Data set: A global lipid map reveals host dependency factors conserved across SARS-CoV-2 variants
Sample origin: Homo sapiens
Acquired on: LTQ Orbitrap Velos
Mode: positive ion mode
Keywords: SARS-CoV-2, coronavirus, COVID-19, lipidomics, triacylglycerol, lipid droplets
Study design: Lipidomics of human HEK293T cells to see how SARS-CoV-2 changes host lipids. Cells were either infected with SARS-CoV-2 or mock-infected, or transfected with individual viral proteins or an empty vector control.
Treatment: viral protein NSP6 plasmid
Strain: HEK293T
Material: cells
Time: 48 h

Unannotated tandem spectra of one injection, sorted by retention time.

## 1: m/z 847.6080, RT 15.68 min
	393.3114; 249
	416.2921; 228
	459.3943; 385
	491.3632; 609
	506.3018; 430
	507.4769; 193
	509.2985; 1000
	563.5850; 163
	564.7240; 182
	587.8676; 344
	604.9327; 253
	662.9182; 190
	679.4302; 288
	746.7833; 174
	785.3417; 256
	787.6633; 415
	788.4966; 164
	790.0807; 209
	804.3343; 206
	811.5652; 163
	829.0162; 549
	829.7605; 462

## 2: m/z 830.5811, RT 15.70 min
	183.9900; 104
	475.3048; 67
	504.5902; 77
	524.4454; 90
	541.4084; 112
	549.2052; 60
	570.7256; 346
	571.6238; 166
	577.5409; 88
	588.4607; 73
	645.3726; 181
	721.4844; 61
	743.5152; 1000
	744.4384; 169
	746.0305; 73
	749.4825; 97
	754.6522; 72
	770.8763; 86
	771.6564; 110
	772.5240; 118
	811.9765; 219
	812.8250; 293

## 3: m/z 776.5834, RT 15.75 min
	183.9910; 375
	504.3436; 471
	522.3342; 1000
	523.1733; 12
	593.5240; 17
	717.4483; 95
	758.4910; 61

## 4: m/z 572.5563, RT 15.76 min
	123.0746; 92
	124.0824; 61
	134.9633; 150
	136.0726; 119
	137.1222; 97
	150.1919; 52
	226.1927; 428
	253.1747; 59
	254.2942; 149
	255.2838; 124
	272.2892; 614
	273.2854; 1000
	274.2499; 391
	283.3352; 67
	328.3907; 63
	329.3556; 190
	330.2814; 63
	497.5523; 129
	498.5345; 144
	514.4173; 47
	516.5606; 70
	554.6975; 190

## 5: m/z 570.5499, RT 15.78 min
	123.0769; 46
	125.1074; 28
	135.1108; 120
	137.1260; 44
	144.1879; 19
	149.1167; 71
	151.1866; 29
	153.1750; 20
	165.2115; 12
	167.1935; 13
	177.1313; 12
	207.2206; 49
	209.1165; 15
	225.2023; 447
	254.3013; 223
	272.3287; 1000
	283.2176; 21
	328.3023; 108
	496.5842; 127
	514.5870; 20

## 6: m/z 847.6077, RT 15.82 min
	283.0787; 1000
	284.0020; 386
	285.0321; 241
	459.2368; 616
	461.3704; 186
	462.2910; 243
	506.2171; 167
	507.3680; 611
	509.3202; 411
	564.9119; 157
	565.5244; 302
	569.4261; 306
	587.6178; 165
	604.4702; 251
	662.7968; 205
	665.2539; 269
	673.5703; 196
	788.7056; 248
	789.5744; 441
	819.2626; 316
	828.8151; 371
	829.8013; 162

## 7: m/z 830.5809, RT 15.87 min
	222.1530; 52
	266.1268; 171
	346.3176; 52
	524.6866; 56
	570.6588; 1000
	571.6177; 149
	606.4872; 84
	645.5754; 98
	669.0543; 87
	730.0119; 55
	743.5960; 634
	744.6026; 192
	748.6438; 68
	756.6642; 84
	767.7585; 97
	771.4940; 212
	772.5164; 141
	786.7584; 62
	787.6359; 65
	794.7184; 75
	798.5637; 122
	812.7531; 255

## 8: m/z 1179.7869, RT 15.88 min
	464.4116; 543
	553.1088; 409
	592.0238; 483
	600.1749; 353
	610.1819; 443
	680.6255; 476
	787.6252; 410
	873.4966; 747
	874.8146; 808
	888.8449; 345
	890.3813; 711
	919.7480; 438
	921.7595; 564
	923.6031; 460
	949.0184; 374
	1001.2803; 547
	1059.0935; 1000
	1066.6266; 393
	1079.7128; 356
	1097.9844; 480
	1126.4366; 398
	1161.8536; 633

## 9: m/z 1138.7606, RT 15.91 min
	149.0596; 42
	163.1122; 77
	205.1228; 81
	219.1754; 511
	261.1854; 43
	286.9911; 87
	415.1774; 126
	471.2407; 76
	488.2069; 33
	527.3018; 82
	563.2301; 1000
	619.2927; 651
	675.3568; 778
	711.2775; 61
	729.2977; 69
	731.4195; 864
	767.3519; 47
	787.4821; 383
	843.5453; 300
	874.5508; 122
	935.5438; 41
	1041.4270; 35

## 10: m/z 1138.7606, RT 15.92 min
	563.2350; 326
	619.3174; 381
	675.3932; 557
	726.6707; 32
	727.8995; 184
	729.1725; 1000
	731.4500; 738
	782.8842; 30
	783.9540; 171
	785.1661; 979
	786.1078; 54
	787.4184; 165
	839.4702; 114
	840.7882; 394
	841.4758; 385
	843.0048; 34
	843.6135; 148
	874.6680; 34
	895.3330; 34
	896.3023; 76
	897.3167; 220
	953.5051; 49

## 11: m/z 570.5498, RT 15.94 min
	121.1562; 71
	123.1005; 51
	135.1421; 103
	137.1170; 53
	139.0986; 12
	145.1458; 17
	147.1765; 15
	149.1491; 67
	151.1060; 53
	153.1402; 31
	163.2031; 29
	172.2195; 44
	223.1878; 18
	225.1789; 597
	254.2868; 230
	272.3306; 1000
	292.3065; 19
	328.3453; 148
	495.7808; 19
	496.6752; 98
	514.5701; 20
	553.5276; 43

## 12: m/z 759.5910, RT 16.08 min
	281.0298; 27
	399.4071; 34
	433.2215; 15
	504.0881; 24
	572.7188; 26
	573.6905; 14
	574.4617; 47
	617.4573; 15
	618.4616; 143
	642.5714; 12
	677.5461; 16
	699.7059; 30
	700.5015; 61
	701.4879; 1000
	702.2964; 23
	708.0298; 11
	709.5865; 21
	715.4307; 18
	716.5040; 152
	717.3755; 12
	741.3272; 48
	742.2785; 22

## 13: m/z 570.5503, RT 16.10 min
	121.1204; 47
	123.1500; 38
	135.0467; 123
	137.1459; 60
	143.9866; 23
	149.1465; 73
	151.1312; 52
	153.0676; 22
	158.1522; 49
	163.0622; 23
	165.2110; 13
	187.1432; 18
	207.1810; 36
	225.1804; 448
	254.3025; 182
	272.2977; 1000
	299.2811; 12
	327.2784; 15
	328.3555; 98
	496.5698; 106
	514.6020; 17
	553.5727; 12

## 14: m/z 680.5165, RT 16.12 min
	125.0003; 10
	184.0502; 17
	184.0742; 1000
	184.1022; 17
	185.0778; 269
	186.0786; 121

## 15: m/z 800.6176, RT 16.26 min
	96.9300; 24
	107.0989; 24
	146.9827; 494
	184.0742; 294
	341.3004; 27
	431.7954; 24
	434.3942; 28
	459.2505; 65
	460.2532; 113
	461.2578; 79
	462.2582; 29
	470.2717; 26
	513.2423; 40
	543.9086; 25
	569.5444; 25
	570.5536; 48
	579.5075; 26
	595.4731; 238
	617.4559; 1000
	712.4926; 125
	713.4930; 213
	741.4509; 144

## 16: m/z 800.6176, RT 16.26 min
	184.2015; 15
	231.0011; 44
	459.3946; 62
	460.3470; 142
	461.3027; 101
	462.4327; 21
	570.6091; 64
	616.8017; 15
	617.4987; 133
	712.6319; 131
	713.6099; 123
	740.8953; 162
	741.5693; 1000
	781.6687; 46
	782.6427; 22

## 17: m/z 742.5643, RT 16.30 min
	183.9925; 1000
	184.9296; 29
	266.1928; 28
	304.3703; 38
	311.2858; 31
	345.2899; 32
	414.4061; 25
	465.4777; 27
	478.2659; 35
	487.4228; 31
	559.6816; 59
	570.6257; 164
	596.6360; 31
	606.5168; 32
	617.9243; 67
	618.5799; 530
	619.5076; 32
	648.3596; 37
	683.4009; 331
	724.1811; 96
	724.8335; 49
	725.8792; 40

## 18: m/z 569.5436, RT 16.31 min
	121.1272; 56
	123.1197; 49
	127.1145; 14
	135.1014; 110
	137.1591; 51
	145.1327; 15
	149.1005; 79
	151.1626; 32
	153.1624; 32
	157.1973; 19
	163.1811; 25
	171.1835; 41
	207.2418; 39
	223.1410; 15
	225.1749; 527
	253.2506; 181
	270.3369; 25
	271.2909; 1000
	283.2953; 25
	327.3281; 120
	495.4538; 102
	513.6886; 17

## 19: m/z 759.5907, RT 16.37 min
	184.0957; 94
	280.9794; 103
	300.3083; 121
	325.2468; 96
	447.2860; 135
	502.4920; 69
	503.5493; 133
	504.2599; 140
	545.5026; 75
	572.5500; 81
	576.4821; 90
	617.5004; 73
	618.6276; 167
	671.8269; 69
	674.7590; 110
	699.8708; 276
	700.5398; 419
	701.5319; 1000
	716.5110; 192
	721.6001; 117
	740.6519; 105
	741.7341; 153

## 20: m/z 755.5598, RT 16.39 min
	95.0853; 27
	184.0741; 1000
	185.0775; 144
	199.7716; 14
	203.0969; 13
	225.2222; 26
	268.1611; 14
	272.2956; 28
	292.9521; 19
	324.0396; 24
	338.2769; 16
	346.3344; 17
	359.3297; 24
	370.9553; 23
	407.2018; 14
	445.7235; 15
	504.7801; 15
	570.5496; 254
	572.4973; 16
	651.7061; 15

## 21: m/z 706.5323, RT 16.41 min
	125.0004; 12
	184.0541; 18
	184.0743; 1000
	185.0779; 278
	186.0787; 120
	706.5311; 11

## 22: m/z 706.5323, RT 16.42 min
	184.0008; 1000
	184.9944; 318
	185.9988; 128

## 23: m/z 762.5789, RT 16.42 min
	115.0015; 50
	118.0819; 44
	150.1408; 49
	165.1246; 53
	184.0742; 1000
	233.9596; 56
	250.2807; 54
	279.2382; 59
	351.2141; 52
	455.0798; 59
	467.1533; 50
	468.1522; 60
	492.0806; 59
	550.3339; 104
	605.6791; 59
	620.4423; 58
	644.5103; 58
	709.1914; 59
	726.4346; 61

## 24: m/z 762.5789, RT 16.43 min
	184.1392; 398
	373.3414; 53
	378.1375; 40
	451.4506; 33
	476.4344; 96
	491.3264; 46
	522.4584; 71
	550.5508; 208
	563.5560; 60
	576.3445; 37
	577.7061; 157
	620.8857; 114
	621.6470; 1000
	675.4734; 35
	680.6786; 36
	701.5414; 31
	702.5707; 52
	703.3494; 68
	704.5919; 374
	719.5759; 57
	726.8623; 54
	744.6915; 120

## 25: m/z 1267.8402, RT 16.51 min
	623.4946; 72
	637.3931; 63
	727.6692; 44
	842.7625; 88
	857.5484; 43
	893.6789; 45
	899.9647; 61
	905.5148; 110
	928.1678; 77
	929.2300; 203
	1135.0029; 37
	1135.7528; 149
	1136.7711; 36
	1163.8489; 43
	1192.0089; 156
	1194.0530; 154
	1209.7615; 66
	1210.7137; 505
	1211.9067; 1000
	1226.2346; 62
	1231.1082; 37
	1250.1962; 129

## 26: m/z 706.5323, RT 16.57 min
	125.0004; 13
	184.0451; 25
	184.0499; 27
	184.0744; 1000
	185.0779; 277
	186.0787; 123

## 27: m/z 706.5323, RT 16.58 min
	184.0315; 1000
	185.0420; 302
	186.0998; 137
	565.5032; 14

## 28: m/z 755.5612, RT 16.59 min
	125.0013; 15
	146.9836; 11
	151.8443; 14
	168.1377; 14
	184.0743; 1000
	185.0775; 151
	222.0161; 32
	340.9055; 12
	421.0619; 14
	425.8097; 15
	454.3275; 14
	457.2942; 13
	520.6786; 14
	523.3737; 15
	548.9352; 14
	570.5507; 193
	572.4673; 16
	601.3591; 14
	658.3329; 14

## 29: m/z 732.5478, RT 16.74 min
	184.0026; 1000
	185.0276; 285
	186.0389; 113
	495.3348; 14
	496.3928; 13

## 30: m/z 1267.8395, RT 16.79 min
	599.3566; 155
	677.4261; 97
	683.2991; 115
	752.6073; 261
	869.9695; 86
	883.3771; 140
	909.9225; 208
	984.8026; 189
	985.6189; 208
	987.4527; 148
	1011.0914; 97
	1040.7267; 863
	1041.7034; 621
	1042.3098; 439
	1096.1187; 208
	1097.8008; 294
	1145.9014; 296
	1153.6859; 1000
	1154.3585; 126
	1205.3979; 243
	1210.0031; 651
	1212.1738; 211

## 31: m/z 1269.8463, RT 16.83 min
	428.9639; 153
	732.6445; 187
	788.6015; 136
	802.5163; 140
	820.7830; 194
	834.7396; 100
	845.8779; 159
	895.6080; 150
	930.3602; 280
	931.6619; 264
	986.3508; 677
	1041.5732; 434
	1042.7325; 1000
	1079.6960; 123
	1095.9501; 128
	1098.6461; 101
	1099.6757; 455
	1153.6418; 186
	1188.1190; 96
	1193.9690; 152
	1212.0273; 115
	1252.8296; 123

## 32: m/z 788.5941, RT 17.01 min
	184.0058; 274
	367.2611; 41
	459.3885; 46
	502.6053; 41
	519.7039; 35
	526.4128; 35
	534.2631; 60
	550.5412; 47
	577.5370; 50
	589.7234; 126
	603.6545; 284
	615.5944; 53
	647.5735; 243
	690.5815; 47
	706.5748; 118
	728.7937; 113
	729.5752; 97
	730.6118; 1000
	731.2404; 33
	745.6546; 55
	770.6018; 85
	771.5413; 65

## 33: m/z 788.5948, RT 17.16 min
	184.0364; 124
	211.0480; 25
	363.4447; 11
	457.3095; 14
	459.4259; 16
	460.7496; 12
	506.3505; 11
	524.5077; 23
	550.5729; 12
	603.6071; 1000
	604.5811; 16
	647.0626; 28
	647.6714; 195
	712.7185; 15
	730.5164; 442
	731.2002; 15
	732.5842; 42
	745.6605; 23
	747.5438; 11
	769.6629; 23
	770.7258; 34
	771.8418; 12

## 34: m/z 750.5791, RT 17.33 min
	183.9818; 262
	253.0979; 35
	262.2432; 26
	291.2474; 33
	336.4061; 21
	340.3404; 23
	359.2155; 52
	443.1687; 44
	497.3693; 24
	531.3948; 22
	565.6592; 92
	567.3690; 21
	609.5995; 709
	663.0983; 21
	682.3885; 26
	689.8488; 84
	690.8483; 67
	691.5682; 132
	692.5023; 1000
	732.2986; 140
	733.5459; 34
	742.2614; 45

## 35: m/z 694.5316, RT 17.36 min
	184.0480; 1000
	185.0456; 313
	186.0629; 125
	553.5172; 22
	570.5235; 25

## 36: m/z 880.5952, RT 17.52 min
	184.0712; 14
	286.9560; 37
	530.5728; 16
	578.2529; 14
	597.4135; 12
	598.5419; 25
	623.6515; 15
	624.3437; 18
	681.7388; 15
	697.5978; 76
	740.5682; 43
	782.8802; 30
	793.5776; 1000
	794.7429; 34
	798.6907; 49
	820.7222; 121
	821.7432; 106
	822.6960; 49
	837.2599; 15
	861.8203; 15
	862.7000; 37

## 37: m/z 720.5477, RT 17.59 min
	104.1078; 11
	125.0005; 15
	184.0742; 1000
	184.0946; 21
	184.1036; 11
	185.0779; 257
	186.0787; 106
	720.5446; 90

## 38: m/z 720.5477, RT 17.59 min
	184.0601; 1000
	185.0398; 300
	186.0331; 120
	596.5919; 37
	702.7455; 11

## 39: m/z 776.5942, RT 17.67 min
	184.0233; 540
	418.9765; 40
	429.4038; 63
	437.0880; 159
	455.2829; 58
	457.2982; 31
	463.2772; 125
	466.3955; 48
	495.2996; 30
	577.5307; 830
	591.5347; 1000
	593.5735; 39
	596.7447; 41
	603.5826; 560
	635.5284; 318
	701.6260; 32
	717.0248; 154
	717.6789; 263
	718.6785; 168
	733.4018; 201
	758.8372; 60
	759.7043; 73

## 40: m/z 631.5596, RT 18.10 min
	145.1376; 181
	161.0864; 137
	163.1713; 264
	164.1050; 143
	173.1012; 116
	175.1703; 139
	189.1388; 118
	201.0981; 121
	203.2223; 114
	267.2394; 250
	268.1867; 206
	271.1803; 200
	272.2880; 166
	289.2312; 304
	290.2075; 303
	341.2994; 183
	342.3065; 218
	345.2817; 809
	346.2762; 1000
	347.2760; 154
	556.5309; 261
	574.5248; 115

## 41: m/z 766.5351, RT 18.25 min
	95.0860; 29
	97.1013; 20
	109.1018; 21
	121.1015; 22
	131.0862; 13
	133.0864; 31
	135.1175; 14
	146.9826; 606
	184.0744; 1000
	185.0777; 16
	291.2344; 15
	339.2918; 33
	340.2949; 52
	341.2965; 29
	439.2225; 17
	561.4908; 250
	583.4728; 510
	623.5052; 16
	624.5098; 18
	625.5127; 145
	707.4649; 152
	766.5424; 52

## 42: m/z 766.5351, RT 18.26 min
	184.0109; 101
	340.2889; 12
	583.5095; 208
	623.5726; 83
	624.5790; 168
	625.5506; 884
	626.1722; 17
	705.8084; 12
	707.4725; 1000
	749.5050; 59

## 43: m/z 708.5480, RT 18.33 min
	125.0005; 12
	184.0542; 35
	184.0745; 1000
	185.0781; 278
	186.0789; 116
	708.5443; 12

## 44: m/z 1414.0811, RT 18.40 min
	706.5144; 645
	707.5576; 1000
	708.5347; 511
	720.5352; 80
	721.5853; 149
	722.6865; 74
	831.4111; 16
	889.7037; 30
	890.6691; 56
	891.7513; 47
	1354.2214; 11
	1355.0537; 39

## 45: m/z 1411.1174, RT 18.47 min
	686.5719; 59
	687.5836; 15
	702.8638; 66
	703.6777; 251
	704.5888; 568
	705.5803; 322
	706.5732; 450
	707.5839; 771
	708.6613; 397
	717.6191; 20
	718.6410; 51
	719.8571; 32
	720.7299; 50
	721.6260; 70
	722.5725; 42
	886.7312; 15
	887.5568; 16
	888.4492; 19
	889.5862; 552
	890.6732; 1000
	891.6207; 589
	1351.9258; 38

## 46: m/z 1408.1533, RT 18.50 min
	368.2194; 10
	448.5330; 22
	685.8378; 21
	686.7766; 39
	687.8235; 14
	702.6819; 48
	703.6549; 422
	704.6708; 1000
	705.7469; 437
	717.6548; 49
	718.6124; 23
	719.6064; 21
	789.7634; 13
	807.7925; 11
	886.1251; 60
	886.8784; 273
	887.7404; 475
	888.7295; 443
	1349.1395; 15

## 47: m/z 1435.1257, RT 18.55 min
	685.6831; 26
	703.5997; 609
	717.8023; 23
	728.6530; 18
	729.5737; 15
	732.5966; 819
	746.6118; 86
	835.7684; 15
	856.5525; 23
	886.7972; 13
	914.1046; 36
	915.6185; 1000
	916.4175; 19
	1082.7086; 11
	1376.1614; 13

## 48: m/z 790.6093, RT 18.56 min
	184.0341; 389
	262.2549; 112
	479.4285; 13
	524.4429; 38
	527.4201; 12
	552.5901; 19
	591.5987; 41
	598.7061; 17
	603.6990; 23
	604.7174; 34
	605.6190; 165
	606.3965; 24
	610.6278; 173
	612.7717; 52
	628.7109; 81
	649.5618; 1000
	650.4360; 13
	731.0273; 36
	731.8214; 60
	732.6054; 442
	747.5472; 20
	761.1277; 15

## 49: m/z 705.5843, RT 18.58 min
	104.1079; 12
	125.0010; 13
	184.0536; 38
	184.0743; 1000
	185.0778; 296
	186.0788; 111

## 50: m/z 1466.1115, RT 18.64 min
	732.5737; 629
	733.5859; 1000
	734.5969; 496
	735.3398; 14
	746.5851; 98
	747.6356; 146
	748.6642; 70
	915.7112; 24
	916.6483; 60
	917.6572; 32
	1406.5350; 37
	1407.1821; 40

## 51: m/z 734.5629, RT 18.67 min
	184.0711; 1000
	185.0651; 270
	186.1348; 125

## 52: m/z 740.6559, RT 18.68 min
	184.0188; 1000
	185.0020; 250
	186.0037; 99
	599.5648; 74
	681.5106; 22
	710.6851; 16
	721.6466; 24
	722.6290; 146

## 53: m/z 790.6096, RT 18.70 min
	184.0483; 826
	506.4878; 46
	524.4084; 112
	605.6512; 57
	648.6675; 12
	649.6076; 181
	731.0851; 12
	732.5603; 1000

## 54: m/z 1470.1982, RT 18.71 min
	720.7681; 28
	732.5583; 783
	733.5599; 20
	735.6466; 12
	736.7955; 13
	738.5964; 625
	746.5559; 86
	752.5951; 27
	835.7848; 18
	856.5724; 10
	914.0326; 23
	915.5648; 1000
	916.3921; 30
	921.8049; 22

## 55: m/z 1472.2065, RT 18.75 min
	722.6797; 25
	732.5834; 564
	733.5885; 858
	734.6439; 434
	737.5515; 15
	738.6957; 457
	739.6514; 546
	740.6768; 321
	746.6423; 55
	747.7125; 101
	748.5301; 71
	752.7417; 30
	753.7432; 48
	837.7986; 15
	915.6931; 618
	916.7047; 1000
	917.6466; 737
	918.4225; 15
	922.9460; 21
	923.7648; 25
	1413.2286; 18
	1453.3361; 16

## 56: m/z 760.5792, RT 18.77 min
	146.9827; 24
	184.0744; 1000
	185.0779; 220
	186.0788; 79
	577.5663; 280
	701.5594; 380

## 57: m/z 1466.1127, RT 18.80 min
	732.5681; 646
	733.5739; 1000
	734.6324; 580
	746.5911; 88
	747.6028; 128
	748.6286; 62
	818.8483; 20
	819.7667; 15
	915.6111; 23
	916.7543; 50
	917.6265; 54
	1406.5297; 18
	1407.2485; 55

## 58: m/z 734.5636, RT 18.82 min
	184.0630; 1000
	185.0601; 295
	186.0801; 104
	350.3815; 20
	385.3811; 15
	482.5244; 18
	497.4370; 10

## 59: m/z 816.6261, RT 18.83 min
	184.1380; 39
	478.2999; 11
	605.6831; 25
	629.6627; 21
	630.9520; 24
	631.6619; 120
	675.4246; 116
	755.9122; 17
	756.7735; 24
	758.5983; 1000
	759.4437; 12
	770.6525; 28
	799.8835; 15

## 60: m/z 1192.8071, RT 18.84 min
	259.2431; 168
	785.5421; 173
	787.5952; 111
	841.6381; 160
	843.6234; 98
	894.6864; 88
	895.6271; 93
	897.6582; 387
	899.6478; 186
	951.4221; 155
	989.6113; 500
	1005.4753; 96
	1006.4935; 197
	1007.4973; 484
	1045.7235; 433
	1062.3885; 303
	1063.5005; 1000
	1101.7307; 484
	1117.6820; 86
	1118.9662; 590
	1119.6794; 644
	1157.7201; 113
